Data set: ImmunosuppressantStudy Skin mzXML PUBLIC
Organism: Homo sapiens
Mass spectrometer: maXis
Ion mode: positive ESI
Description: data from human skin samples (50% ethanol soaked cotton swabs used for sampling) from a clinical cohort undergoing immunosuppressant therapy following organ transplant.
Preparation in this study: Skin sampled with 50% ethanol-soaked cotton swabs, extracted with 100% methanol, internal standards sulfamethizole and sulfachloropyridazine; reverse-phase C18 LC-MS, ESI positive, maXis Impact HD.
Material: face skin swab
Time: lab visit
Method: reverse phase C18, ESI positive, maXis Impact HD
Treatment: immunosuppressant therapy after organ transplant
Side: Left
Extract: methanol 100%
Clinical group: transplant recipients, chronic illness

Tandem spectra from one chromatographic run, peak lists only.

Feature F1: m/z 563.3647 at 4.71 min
563.3579  100, 561.3370  40, 505.3119  10, 491.2839  8, 489.2751  14, 465.2787  9, 461.2442  8, 447.2780  9, 441.1900  7, 424.2766  8, 421.2501  7, 401.2258  8, 353.1064  7, 319.2279  7, 311.1214  7, 304.9456  7, 277.0909  8, 276.1326  7, 249.0937  9, 245.1253  8, 226.9520  7, 199.1494  7, 199.0932  11, 185.0748  7, 177.0534  15, 163.1164  7, 151.1111  9, 148.1208  11, 141.0928  7, 135.0859  7, 125.0982  9, 123.0441  14, 103.0543  7, 97.0630  8, 85.0628  7, 77.0438  7

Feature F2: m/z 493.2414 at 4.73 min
493.2402  100, 491.2965  7, 473.2449  3, 445.2610  3, 435.2288  3, 383.2075  4, 357.1700  4, 337.1271  4, 333.1667  3, 331.1609  4, 305.1387  4, 299.1900  4, 293.1646  4, 291.1573  6, 285.1229  3, 277.1452  3, 267.1204  6, 261.1427  4, 249.1097  15, 247.0998  4, 245.0318  3, 219.1382  3, 215.0579  3, 209.1284  3, 205.1234  3, 187.9822  4, 175.1110  3, 171.1109  4, 167.1031  6, 151.0729  3, 149.0968  7, 148.0829  4, 147.1153  4, 131.0726  3, 127.0809  4, 107.0878  5

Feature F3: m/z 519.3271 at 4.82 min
519.3249  100, 517.2839  23, 503.3341  11, 461.2610  9, 461.2173  8, 419.2790  11, 417.2296  11, 388.2567  8, 377.1934  18, 365.1995  10, 323.1912  8, 291.1840  12, 271.1518  8, 267.1578  8, 263.0965  8, 255.1150  10, 241.1229  9, 239.1110  9, 237.1503  7, 235.1337  8, 234.1636  8, 233.1591  9, 224.1468  8, 223.0807  8, 199.1022  8, 193.0923  9, 183.1105  11, 175.1550  9, 165.0920  8, 150.0686  8, 125.0993  7, 121.1044  8, 109.8483  8, 109.1029  9, 95.0883  9, 93.0691  7

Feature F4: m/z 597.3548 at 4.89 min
597.3602  100, 595.3454  18, 594.3265  6, 594.2659  7, 465.2295  6, 454.9056  6, 454.1159  6, 443.1577  6, 437.2456  8, 423.1997  12, 421.2151  7, 409.2147  6, 379.2090  7, 355.1725  7, 351.1756  8, 351.1084  6, 343.1094  6, 340.1244  7, 338.2049  6, 301.1747  6, 295.1936  8, 267.1705  7, 265.1189  6, 236.0994  6, 233.1923  7, 227.1273  8, 225.1072  6, 189.1141  6, 185.0800  6, 182.0877  6, 179.1030  8, 165.0921  6, 151.0997  6, 125.0962  6, 123.0418  9, 95.0836  6

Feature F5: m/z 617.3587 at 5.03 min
617.3632  100, 615.3450  30, 558.0209  27, 550.4203  23, 540.0115  55, 516.2994  28, 478.1313  21, 460.2780  19, 431.2622  20, 429.2107  21, 415.2367  20, 413.9827  20, 413.2982  20, 413.0958  24, 407.1875  31, 397.2147  28, 395.1866  20, 379.2086  24, 339.2697  19, 334.0847  25, 318.1793  19, 317.1842  26, 286.1259  20, 275.0913  21, 245.1416  25, 235.0818  20, 227.1284  44, 217.0964  20, 203.1435  25, 197.0782  20, 193.1172  20, 189.1156  50, 183.0991  31, 157.0719  20, 133.1100  27, 125.0975  49

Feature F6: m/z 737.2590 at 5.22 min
737.2535  100, 735.4315  10, 735.3611  7, 734.4443  8, 734.3981  9, 544.2083  7, 543.2020  20, 535.3048  9, 505.2549  7, 451.2608  9, 393.1271  8, 367.1642  7, 353.2278  6, 353.1896  6, 343.1837  7, 334.2121  7, 292.1533  7, 225.0869  6, 217.0498  7, 216.0462  6, 213.1041  8, 199.0378  7, 189.1032  7, 184.0728  12, 178.0584  10, 177.0544  26, 173.0948  7, 171.0989  6, 163.0767  6, 153.0948  7, 153.0547  7, 138.0625  6, 137.0603  11, 136.0854  6, 128.0624  8, 105.0594  7

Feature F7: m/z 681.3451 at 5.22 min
681.3476  100, 679.4509  25, 679.3457  9, 679.3002  8, 677.4189  8, 579.3415  9, 563.3206  8, 493.2426  17, 437.2120  14, 423.2356  10, 411.2522  15, 409.1780  11, 365.2215  8, 353.1642  8, 339.1779  9, 331.1835  8, 318.0799  11, 307.1511  8, 301.1705  10, 268.1237  8, 267.1530  10, 267.1205  13, 252.1434  9, 250.1088  10, 249.1451  10, 245.1301  9, 238.2619  8, 233.1591  9, 228.1898  8, 227.1292  30, 216.0374  9, 191.1023  11, 184.0741  29, 163.1130  9, 143.0678  8, 135.1091  9

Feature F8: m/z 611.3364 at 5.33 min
611.3351  100, 609.3416  19, 608.3202  9, 591.3464  14, 451.2301  22, 439.1930  8, 423.2261  16, 423.2006  15, 410.2268  8, 409.2213  24, 397.2589  8, 393.2127  7, 370.2632  7, 365.1916  8, 310.1423  8, 299.1659  8, 283.1592  7, 267.1074  9, 265.1387  7, 245.1306  7, 241.1393  8, 229.0932  7, 227.1277  17, 225.1132  14, 211.0951  32, 203.1289  10, 195.1065  9, 193.1179  7, 191.1078  12, 191.0004  8, 167.0722  7, 155.1089  10, 153.0867  8, 143.0844  8, 113.0734  7, 97.1052  10

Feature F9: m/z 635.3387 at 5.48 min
635.3388  100, 633.4680  8, 633.3560  23, 493.2445  5, 475.3007  6, 475.2278  18, 448.7642  5, 448.2375  13, 447.2365  27, 433.2620  7, 430.2537  7, 429.2519  6, 425.2566  6, 411.2423  6, 410.2172  7, 409.2201  18, 388.2215  7, 355.1505  5, 339.2488  6, 319.2289  8, 319.1936  6, 250.1109  8, 249.1084  48, 235.1402  8, 234.0753  6, 233.1166  7, 229.1414  7, 227.1281  31, 221.0746  6, 197.1285  7, 189.1114  19, 187.1532  5, 167.0697  6, 153.0890  6, 123.0427  5, 93.0711  5

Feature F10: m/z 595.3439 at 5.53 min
595.3460  100, 593.3641  15, 593.3321  14, 593.2822  9, 437.2947  7, 435.2337  16, 435.1416  9, 421.2508  7, 410.2242  8, 409.2198  12, 407.2351  26, 386.2699  11, 385.2627  12, 355.1418  7, 351.1781  7, 315.2059  7, 307.1859  11, 295.1456  7, 281.1374  8, 275.1270  11, 253.1435  8, 252.1370  7, 209.1165  24, 203.1531  7, 202.1056  7, 193.1170  7, 185.0952  7, 171.1014  7, 154.0887  10, 133.1040  8, 121.0874  8, 113.0671  7, 109.0718  8, 107.0528  7, 98.1056  8, 95.0895  8

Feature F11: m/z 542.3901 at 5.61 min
540.3288  4, 481.1714  4, 403.2311  4, 319.1882  6, 317.1918  6, 305.1769  4, 273.1856  5, 259.0842  4, 256.0384  4, 255.1183  4, 233.0627  4, 229.1539  5, 227.1290  6, 223.1790  4, 211.1538  4, 205.1280  4, 200.1728  16, 199.1691  100, 196.1372  4, 191.1079  4, 183.1025  7, 157.0995  6, 156.0180  4, 151.1156  4, 145.0976  5, 140.0681  4, 135.1161  4, 133.1396  4, 125.0947  4, 121.1014  6, 121.0651  4, 110.1220  4, 109.0650  5, 95.0430  4, 94.0725  4, 89.0521  4

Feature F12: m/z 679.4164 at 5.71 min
679.4130  100, 677.4039  11, 677.3455  9, 676.3467  3, 537.2452  3, 526.3797  3, 492.3226  4, 491.3185  5, 489.2348  3, 485.2816  3, 477.3020  3, 463.3004  4, 441.2444  3, 438.2544  3, 365.2718  3, 343.2352  4, 335.1847  4, 326.2255  3, 324.1570  3, 318.2147  3, 305.2109  3, 293.0628  3, 267.1814  4, 249.1814  4, 227.1285  6, 219.1423  5, 198.0886  3, 191.1435  3, 189.1135  5, 184.0744  8, 133.0991  7, 123.1148  4, 117.0616  3, 109.1044  3, 107.0940  4, 89.0633  3

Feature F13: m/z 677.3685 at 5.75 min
677.3682  100, 675.3965  19, 675.3046  6, 657.4652  7, 657.3837  6, 520.3387  8, 515.3159  14, 497.2784  9, 451.3271  6, 437.3016  7, 371.1872  8, 365.2705  8, 339.2255  7, 298.2125  8, 281.1503  6, 259.1411  6, 219.0992  7, 203.1818  7, 199.1482  8, 193.1516  6, 183.1024  6, 181.1566  6, 151.1136  7, 151.0739  6, 149.0954  7, 148.0821  6, 146.1064  6, 137.0954  6, 125.0991  6, 123.1193  6, 121.1015  8, 119.0848  8, 109.1003  12, 97.1022  7, 93.0595  7, 89.0595  6

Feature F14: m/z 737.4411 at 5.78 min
737.4398  100, 735.4606  23, 735.3719  11, 722.4239  10, 684.4025  8, 676.2994  9, 637.3622  8, 625.3134  8, 579.3341  8, 577.3342  15, 549.3355  10, 479.2769  8, 450.2458  8, 433.3156  8, 410.2225  10, 409.2124  11, 395.2076  8, 358.1778  8, 351.2126  14, 343.2499  8, 320.1567  8, 318.1685  8, 309.1960  8, 289.2501  8, 287.1693  7, 267.1572  8, 263.1320  7, 258.2000  8, 235.0922  8, 232.0807  8, 228.1391  7, 163.0630  8, 155.0928  7, 125.0928  16, 110.1031  8, 95.0856  8

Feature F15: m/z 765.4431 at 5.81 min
765.4366  100, 763.4286  29, 762.4434  7, 748.4366  7, 747.4069  8, 623.3563  7, 595.2232  6, 593.3833  7, 578.2873  7, 577.3329  14, 567.3523  7, 538.3536  7, 518.2740  9, 503.3247  7, 492.3171  7, 437.2172  28, 423.1759  7, 399.2326  12, 359.2226  7, 334.2083  6, 299.1831  7, 298.1781  7, 293.2211  10, 287.1691  7, 273.1606  9, 229.1349  6, 227.1270  17, 211.0931  9, 193.1144  6, 191.0995  10, 189.1122  17, 184.0738  17, 177.1611  7, 172.1032  6, 151.0778  7, 123.1215  6

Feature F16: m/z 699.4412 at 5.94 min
699.4424  100, 697.4182  18, 668.7439  6, 589.3876  5, 523.2908  5, 511.3241  7, 509.3238  7, 483.2523  5, 462.3178  6, 405.7258  6, 393.2625  23, 392.2497  7, 391.2550  14, 389.2262  6, 387.1756  6, 351.2159  7, 348.1186  6, 335.1554  7, 333.1431  22, 331.1519  5, 259.1447  5, 257.2312  5, 233.1103  6, 213.1085  7, 212.1299  6, 211.1180  5, 203.0692  5, 184.0744  6, 169.0885  6, 153.0894  7, 143.1081  11, 141.1329  6, 135.0674  6, 111.0793  5, 107.0870  8, 95.0872  5

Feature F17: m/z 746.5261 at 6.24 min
465.3290  3, 435.2307  3, 397.2224  5, 373.2275  3, 351.2583  3, 235.2071  3, 229.2051  5, 228.2030  15, 227.2014  100, 227.1250  12, 209.1205  3, 189.1131  3, 175.0998  4, 155.1148  3, 133.0882  5, 125.0950  7, 99.0792  3, 89.0625  5, 87.0433  4

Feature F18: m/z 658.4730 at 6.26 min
656.3956  6, 655.4073  11, 641.3706  6, 625.4214  6, 569.2937  5, 503.3318  5, 501.2475  5, 457.2847  5, 453.3388  9, 443.2430  6, 418.3189  5, 345.2143  7, 336.2027  5, 335.2413  5, 326.2794  6, 325.2707  6, 311.1953  5, 289.2231  8, 279.0524  5, 245.1401  7, 243.1227  8, 241.1650  6, 228.2049  19, 227.2010  100, 227.1326  10, 197.0977  6, 189.1063  10, 177.1149  13, 169.1055  5, 160.1366  6, 159.1184  7, 151.1512  5, 151.1096  6, 133.0843  7, 125.0269  5, 109.1086  5

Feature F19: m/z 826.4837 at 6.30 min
824.5127  4, 823.5001  5, 489.2908  3, 485.3789  5, 484.3702  9, 483.3686  24, 415.2072  3, 314.2759  13, 313.2734  69, 247.1400  3, 246.1418  16, 245.1384  100, 228.1348  11, 227.1290  63, 189.1138  21, 184.0731  3, 171.1041  5, 125.0954  8

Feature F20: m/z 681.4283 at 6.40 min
681.4341  100, 679.4196  46, 679.2997  17, 661.4172  8, 661.3643  9, 620.3734  9, 547.2755  9, 509.3542  9, 505.2990  8, 494.2808  12, 481.3063  12, 449.2534  8, 407.2377  13, 396.2908  9, 396.1639  8, 385.2307  8, 365.2513  9, 340.1981  8, 329.1562  8, 285.1310  8, 267.1648  8, 249.1198  9, 245.1939  10, 242.2869  9, 232.1779  8, 227.1320  10, 217.1227  9, 213.1143  13, 207.1000  13, 197.1004  8, 191.1404  9, 189.1143  13, 184.0757  21, 167.1075  10, 131.0840  7, 93.0691  7

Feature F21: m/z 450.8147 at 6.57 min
448.2661  38, 443.3047  54, 439.2338  41, 437.2384  58, 407.2675  38, 399.2655  72, 386.2657  38, 378.1870  46, 377.2273  44, 375.2007  50, 333.1870  55, 307.8772  38, 289.1589  56, 267.1651  45, 241.1599  40, 221.1430  44, 217.0775  45, 201.1638  41, 178.1172  38, 175.0890  50, 166.1057  44, 164.1098  45, 161.0925  38, 157.1042  41, 147.1336  38, 133.0845  100, 103.0381  45, 101.0226  45, 90.0621  45, 89.0605  79

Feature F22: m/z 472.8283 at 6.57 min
471.3028  61, 464.3067  46, 419.2310  63, 386.2462  42, 371.2331  62, 334.2081  42, 333.1918  51, 289.1558  97, 279.2053  62, 250.1564  48, 221.1505  54, 218.1028  46, 199.0988  45, 195.1429  44, 179.1785  45, 177.1131  56, 173.1261  52, 169.1092  55, 153.0570  49, 151.1193  49, 144.0770  51, 140.0712  46, 133.0871  77, 122.1070  45, 111.0777  45, 109.1002  48, 107.0630  44, 89.0576  100, 87.0413  42

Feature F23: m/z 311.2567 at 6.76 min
311.2541  7, 309.3223  4, 241.1199  4, 177.0566  15, 164.0768  4, 162.0989  18, 161.0974  100, 161.0655  6, 150.0599  3, 147.0443  4, 146.0732  9, 137.0451  4, 136.0448  4, 135.0443  78, 134.9657  4, 129.9693  5, 125.0604  5, 119.0892  4, 118.0791  4, 110.0697  4, 108.0895  3, 105.0343  3, 94.0396  4

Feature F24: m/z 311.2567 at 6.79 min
309.2237  5, 255.1074  5, 237.0984  5, 237.0616  4, 212.0977  4, 183.1336  4, 177.0592  6, 163.0954  4, 162.1013  15, 161.0968  100, 159.9956  5, 151.1086  4, 150.0661  4, 147.0589  4, 146.0731  11, 136.0483  4, 135.0446  88, 133.0982  5, 127.0728  5, 125.0562  5, 119.0845  4, 117.0686  5, 109.0631  4, 105.0717  8, 95.0881  4

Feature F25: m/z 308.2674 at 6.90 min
282.2314  7, 221.1661  6, 177.0537  8, 161.0962  100, 151.1095  6, 150.0592  5, 147.0504  5, 146.0721  10, 135.0437  40, 135.0145  4, 110.0717  7, 109.0641  5, 105.0450  6, 93.0748  6

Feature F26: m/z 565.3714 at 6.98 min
565.3732  100, 563.3890  22, 563.3538  20, 562.3795  7, 521.3344  12, 509.3159  7, 455.2925  8, 438.2251  7, 411.2382  11, 397.2071  8, 391.2169  8, 378.2841  16, 377.2679  11, 377.2079  12, 369.1985  8, 341.1086  8, 321.2378  12, 311.2936  10, 296.1046  13, 293.1786  8, 288.2552  7, 283.1549  7, 282.2952  8, 267.1209  14, 230.0949  8, 217.2038  8, 189.0650  8, 184.0683  9, 168.0801  8, 142.0761  8, 137.0954  7, 134.0925  8, 133.0843  11, 109.0275  9, 104.1082  8, 83.0499  7

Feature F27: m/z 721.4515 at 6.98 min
721.4517  100, 719.4308  38, 718.4808  9, 718.4239  10, 717.4148  9, 585.3433  10, 560.8030  9, 505.3486  10, 489.3610  9, 476.2473  9, 421.2407  9, 377.2854  10, 377.2066  9, 331.1716  9, 312.2957  12, 311.2943  21, 283.2617  22, 267.1398  9, 249.1449  13, 233.0799  16, 228.1265  9, 227.1304  14, 211.1426  9, 211.0952  13, 203.1487  9, 195.1371  9, 184.0726  24, 179.1066  11, 177.1134  23, 161.1158  9, 133.0861  26, 109.1065  9, 97.1041  9, 93.0902  9, 90.0640  11, 89.0589  16

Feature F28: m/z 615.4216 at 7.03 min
615.4246  100, 613.3411  18, 612.3855  8, 439.3215  8, 437.2115  8, 435.3241  8, 435.2494  8, 425.2693  9, 409.3067  8, 399.2416  9, 396.3733  7, 389.2460  7, 365.1422  7, 356.2281  7, 339.2547  7, 319.1930  11, 313.9907  7, 312.2992  7, 311.2951  24, 311.2550  9, 283.2632  13, 238.1787  7, 227.1280  10, 211.0986  13, 192.1331  8, 189.1142  10, 180.0806  7, 159.1200  7, 159.1024  7, 133.0881  23, 115.0748  8, 105.0729  8, 102.0681  9, 101.9233  7, 89.0599  14, 86.0945  7

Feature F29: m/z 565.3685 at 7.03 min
565.3699  100, 563.3914  19, 563.3502  15, 562.3647  5, 547.3666  6, 546.4603  8, 510.3523  8, 508.3727  9, 485.3646  9, 462.2991  6, 421.2097  8, 403.2746  8, 395.1696  7, 391.2848  6, 387.2209  5, 338.2650  7, 311.1670  8, 310.3087  7, 309.1978  6, 284.1417  8, 281.2905  5, 260.1491  7, 239.0923  9, 229.1483  7, 229.1171  9, 226.1037  8, 225.1585  8, 223.1295  6, 209.1113  5, 179.1042  8, 159.1176  7, 149.1015  7, 140.0679  8, 137.0907  7, 134.0832  7, 113.0585  14

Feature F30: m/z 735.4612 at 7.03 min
735.4612  100, 733.4564  40, 732.4512  14, 723.5886  10, 715.4298  13, 670.4702  12, 619.3787  10, 604.3674  9, 579.3553  12, 569.2999  11, 559.3184  12, 548.3682  12, 547.3638  16, 509.3775  9, 437.2118  14, 405.2622  10, 367.2076  10, 311.2952  45, 310.2789  10, 293.2740  11, 285.2663  9, 281.1152  9, 265.1061  9, 253.1624  10, 247.1529  10, 227.1260  13, 184.0717  17, 171.1013  10, 151.0738  13, 133.0889  17, 132.1051  11, 111.1188  10, 97.0649  9, 95.0817  10, 90.0659  9, 89.0613  12
